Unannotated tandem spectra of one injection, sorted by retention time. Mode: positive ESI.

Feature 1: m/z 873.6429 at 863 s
strong (>30%): 574.4874 575.5034 576.5051 600.5054 602.5230 688.6295 873.6395
medium (5-30%): 573.4833 601.5134 856.7353

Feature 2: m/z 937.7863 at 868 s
strong (>30%): 937.7902
medium (5-30%): 855.7350 877.6111
weak (<5%): 59.0627 683.3956 852.7147 877.6477 879.7282

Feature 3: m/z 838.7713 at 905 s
strong (>30%): 565.5143 838.7762
medium (5-30%): 551.4984 653.5461 761.5048 773.5391 791.5475
weak (<5%): 537.4832 579.5356 779.5487

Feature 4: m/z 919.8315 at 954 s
strong (>30%): 919.8342
medium (5-30%): 59.0630 832.5819 856.4959
weak (<5%): 531.2797 620.5558 834.6841 857.4940 859.5391 859.5919

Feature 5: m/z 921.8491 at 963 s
strong (>30%): 921.8517
medium (5-30%): 59.0631
weak (<5%): 575.4969 685.4304 736.6149 736.6502 861.6198

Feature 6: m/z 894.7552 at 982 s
strong (>30%): 207.9980 687.6257 709.6089 711.6188 835.6155 847.6759 859.7154 877.7175
medium (5-30%): 59.0632 577.3709

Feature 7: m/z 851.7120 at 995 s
strong (>30%): 851.7064
medium (5-30%): 552.5042 577.5164 578.5206
weak (<5%): 551.4975 595.4649 791.4598 800.6229 816.6685 818.6396

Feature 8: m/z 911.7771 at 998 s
strong (>30%): 911.7781
medium (5-30%): 829.7188 851.4846
weak (<5%): 59.0638 717.5964 849.5291 850.5311 851.5233 851.5557 864.5920

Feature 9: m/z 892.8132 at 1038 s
strong (>30%): 892.8100
medium (5-30%): 59.0635 827.6585 845.6713 857.7116 875.7120
weak (<5%): 323.1016 575.3798 805.5628 856.4977

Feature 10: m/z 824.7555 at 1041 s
strong (>30%): 551.5024
weak (<5%): 764.5528

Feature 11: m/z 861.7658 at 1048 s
strong (>30%): 861.7606
medium (5-30%): 59.0636 676.6312
weak (<5%): 562.4857 564.5054 576.5038 602.5119 662.6222 675.6423

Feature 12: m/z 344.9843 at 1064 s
strong (>30%): 262.9812 344.9838
medium (5-30%): 104.9930 180.9565 180.9764 181.0151 199.0249 284.9509 328.0827
weak (<5%): 263.0140

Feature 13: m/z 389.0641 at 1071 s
strong (>30%): 195.0361
medium (5-30%): 116.9683 371.0540 389.0652
weak (<5%): 134.9785 152.9890

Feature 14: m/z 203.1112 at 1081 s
strong (>30%): 82.9996 101.0097 143.0543
medium (5-30%): 119.0200 143.0204 161.0305 161.0672 161.9695
weak (<5%): 111.0033 128.9539

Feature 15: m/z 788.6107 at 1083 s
strong (>30%): 603.5320
medium (5-30%): 788.6106
weak (<5%): 184.0728

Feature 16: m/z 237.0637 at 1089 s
strong (>30%): 116.9686 195.0360
medium (5-30%): 88.9384 98.9766 134.9794 158.9968 159.0326
weak (<5%): 114.9524 152.9892 177.0062

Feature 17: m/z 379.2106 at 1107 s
strong (>30%): 214.9535
medium (5-30%): 149.0226 172.9442 232.9628 256.9647 257.0002 258.9535 274.9730 275.0122 318.9992

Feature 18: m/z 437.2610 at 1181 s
strong (>30%): 256.9645 274.9731
medium (5-30%): 59.0630 214.9518 316.9855 317.0165 332.9244 334.9936 437.2589
weak (<5%): 314.9838

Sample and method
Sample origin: Mus musculus
Method: positive ion mode
Health: control
Genotype: db/m control
Material: Sciatic Nerve
Title: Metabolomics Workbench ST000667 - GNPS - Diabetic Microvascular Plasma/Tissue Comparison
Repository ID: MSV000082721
